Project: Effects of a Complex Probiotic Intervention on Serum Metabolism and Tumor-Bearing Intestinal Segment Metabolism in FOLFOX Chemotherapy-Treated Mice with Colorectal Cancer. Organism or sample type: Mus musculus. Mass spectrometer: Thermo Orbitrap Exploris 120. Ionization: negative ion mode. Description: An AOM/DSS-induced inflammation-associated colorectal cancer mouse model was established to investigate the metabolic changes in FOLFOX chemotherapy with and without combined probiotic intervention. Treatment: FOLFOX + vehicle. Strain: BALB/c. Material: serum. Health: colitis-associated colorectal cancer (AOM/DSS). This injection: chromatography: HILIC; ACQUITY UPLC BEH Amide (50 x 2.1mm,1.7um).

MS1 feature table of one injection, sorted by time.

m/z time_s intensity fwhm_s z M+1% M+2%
418.777 250 4.4e4 4 - - -
138.970 250 4.3e4 4 - - -
394.052 250 4.1e4 3 - - -
296.085 250 4.0e4 5 - - -
376.893 250 3.9e4 3 - - -
396.795 250 3.6e4 4 - - -
402.803 250 3.5e4 3 - - -
287.952 251 1.8e6 5 - - -
366.926 251 1.4e6 4 1 18 9
210.972 251 9.5e5 34 - - -
330.996 251 8.7e5 6 1 12 5
289.948 251 8.4e5 6 1 16 -
348.915 251 7.4e5 3 1 17 9
269.942 251 7.0e5 4 - - -
290.945 251 4.6e5 5 - - -
272.882 251 4.3e5 5 - - -
198.953 251 3.6e5 5 - - -
365.929 251 3.5e5 4 - - -
271.938 251 3.2e5 4 1 17 -
314.964 251 3.2e5 4 1 6 -
312.985 251 3.2e5 5 1 14 -
209.975 251 2.5e5 33 - - -
135.029 251 2.2e5 4 - - -
309.855 251 2.1e5 4 - - -
272.935 251 2.0e5 4 - - -
329.999 251 2.0e5 7 - - -
347.919 251 1.8e5 3 - - -
220.939 251 1.7e5 6 - - -
408.973 251 1.6e5 5 1 25 -
390.832 251 1.6e5 3 - - -
235.008 251 1.5e5 13 - - -
240.870 251 1.5e5 4 - - -
311.855 251 1.5e5 3 - - -
236.987 251 1.5e5 6 - - -
372.969 251 1.4e5 3 - - -
470.899 251 1.3e5 3 - - -
192.961 251 1.2e5 5 - - -
115.003 251 1.2e5 13 - - -
384.833 251 1.2e5 3 - - -
238.869 251 1.1e5 4 - - -
395.063 251 1.1e5 8 - - -
234.871 251 1.0e5 4 - - -
237.870 251 1.0e5 4 - - -
388.831 251 1.0e5 3 - - -
387.832 251 1.0e5 4 - - -
200.944 251 9.9e4 7 - - -
197.957 251 9.7e4 5 - - -
273.882 251 9.3e4 4 - - -
426.893 251 8.7e4 3 - - -
313.968 251 8.5e4 3 - - -
311.988 251 8.4e4 4 - - -
166.014 251 8.4e4 12 - - -
276.847 251 8.4e4 5 - - -
389.832 251 7.8e4 3 - - -
390.962 251 7.7e4 3 - - -
294.992 251 7.4e4 4 - - -
282.947 251 7.2e4 9 - - -
392.834 251 6.6e4 3 - - -
236.870 251 6.5e4 3 - - -
208.937 251 5.9e4 5 - - -
116.928 251 5.8e4 13 - - -
469.903 251 5.8e4 3 - - -
386.831 251 5.4e4 3 - - -
216.964 251 5.3e4 5 - - -
242.872 251 5.1e4 4 - - -
283.974 251 4.9e4 11 - - -
342.875 251 4.8e4 5 - - -
360.952 251 4.8e4 5 - - -
199.953 251 4.7e4 5 - - -
138.987 251 3.9e4 13 - - -
350.858 251 3.9e4 3 - - -
333.058 251 3.5e4 4 - - -
235.991 251 3.3e4 5 - - -
321.062 251 3.1e4 6 - - -
120.977 251 2.9e4 3 - - -
153.991 251 2.9e4 3 - - -
416.035 251 2.8e4 4 - - -
364.950 251 2.7e4 13 - - -
390.980 251 2.7e4 3 - - -
325.183 251 2.6e4 6 - - -
355.032 251 2.5e4 3 - - -
200.950 251 2.5e4 4 - - -
114.984 251 2.4e4 3 - - -
133.014 252 1.7e6 6 - - -
96.960 252 1.3e6 3 - - -
282.975 252 3.9e5 10 - - -
101.024 252 3.8e5 8 - - -
444.903 252 2.0e5 4 1 19 15
281.978 252 9.7e4 11 - - -
132.030 252 8.2e4 10 - - -
211.971 252 5.2e4 16 - - -
351.056 252 4.2e4 3 - - -
212.969 252 4.2e4 13 - - -
407.976 252 4.1e4 5 - - -
274.879 252 4.1e4 4 - - -
443.907 252 3.8e4 4 - - -
284.971 252 3.2e4 7 - - -
234.012 252 3.2e4 14 - - -
191.965 252 3.0e4 5 - - -
378.962 252 2.8e4 6 - - -
225.007 253 8.3e5 3 - - -
171.006 253 3.0e5 9 - - -
261.001 253 1.3e5 5 - - -
281.014 253 4.7e4 9 - - -
105.989 253 3.8e4 17 - - -
129.019 253 1.7e6 7 1 6 -
262.952 253 3.1e5 11 - - -
111.008 253 2.8e5 6 1 5 -
85.029 253 2.6e5 7 - - -
317.098 253 2.1e5 3 - - -
340.930 253 1.2e5 14 - - -
110.970 253 7.2e4 10 - - -
187.024 253 4.7e4 7 - - -
243.895 253 4.0e4 11 - - -
263.951 253 2.9e4 6 - - -
260.088 253 2.9e4 3 - - -
90.992 253 2.6e4 5 - - -
212.980 254 1.1e6 3 - - -
303.082 254 1.1e6 3 1 11 -
285.072 254 6.7e5 3 - - -
200.965 254 1.5e5 10 - - -
209.012 254 7.1e4 2 - - -
737.310 254 2.9e4 4 2 130 -
146.965 255 4.2e5 5 - - -
686.786 255 1.5e5 3 2 62 -
173.965 255 1.2e5 32 - - -
335.042 255 5.8e4 5 - - -
210.991 256 1.8e5 3 - - -
138.980 256 4.3e4 10 - - -
181.009 256 2.7e4 33 - - -
289.067 257 6.3e4 2 - - -
271.056 257 4.7e4 2 - - -
189.040 257 3.2e4 5 - - -
424.230 257 2.4e4 3 - - -
300.048 257 2.5e4 7 - - -
595.770 258 2.8e5 4 2 62 -
229.010 258 3.5e4 3 - - -
723.805 258 2.4e4 2 2 71 -
175.024 259 1.7e5 5 - - -
538.214 259 4.8e4 2 - - -
230.039 259 2.8e4 27 - - -
275.088 261 3.1e4 7 - - -
732.335 261 4.7e4 3 - - -
775.851 261 4.3e4 3 1 26 -
274.975 262 2.7e4 32 - - -
616.192 263 5.8e4 3 2 57 -
246.980 263 2.6e4 33 - - -
794.823 264 4.8e5 3 2 82 -
575.748 264 6.1e4 6 2 60 -
805.814 264 4.4e4 3 - - -
529.546 264 3.6e4 3 - - -
520.878 264 3.1e4 3 - - -
525.225 265 3.7e4 4 2 50 -
673.280 266 1.7e5 3 2 68 -
695.791 266 6.7e4 3 2 80 -
710.814 267 5.4e5 5 2 72 -
660.291 267 2.9e5 4 2 67 -
721.805 267 3.2e4 4 2 64 -
688.285 270 4.5e4 7 2 51 -
494.682 270 3.7e4 9 - - -
146.965 270 9.1e5 27 - - -
781.317 271 1.6e6 4 2 78 -
792.308 271 1.2e5 4 2 90 -
520.542 271 1.2e5 4 3 120 -
239.039 271 1.1e5 47 - - -
86.813 271 6.1e4 3 - - -
800.294 271 5.6e4 3 - - -
86.869 271 4.5e4 3 - - -
817.842 271 4.1e4 6 2 73 -
305.022 271 2.5e4 41 - - -
561.217 272 4.9e4 4 - - -
803.828 273 4.2e5 2 2 88 -
696.282 273 1.5e5 4 2 69 -
88.988 273 1.8e6 10 - - -
89.024 273 1.5e6 22 1 4 -
141.016 273 1.1e6 14 - - -
829.842 273 5.5e5 4 2 74 -
545.565 273 4.7e5 4 3 69 -
174.988 273 3.0e5 14 1 6 -
117.019 273 2.3e5 12 - - -
837.828 273 1.7e5 5 2 89 -
840.832 273 1.6e5 5 2 87 -
196.994 273 1.6e5 50 - - -
96.960 273 1.5e5 13 - - -
779.318 273 1.3e5 4 2 84 -
145.014 273 1.2e5 15 - - -
848.819 273 1.1e5 5 2 101 -
91.095 273 9.3e4 4 - - -
789.829 273 9.3e4 3 - - -
859.367 273 9.1e4 2 2 73 -
88.040 273 8.7e4 10 - - -
121.029 273 7.5e4 44 - - -
101.981 273 7.2e4 32 - - -
851.823 273 6.8e4 4 1 46 -
859.810 273 6.7e4 4 2 97 -
114.056 273 6.3e4 42 - - -
161.009 273 5.7e4 14 - - -
236.987 273 5.3e4 8 - - -
373.042 273 5.0e4 12 - - -
142.050 273 4.3e4 13 - - -
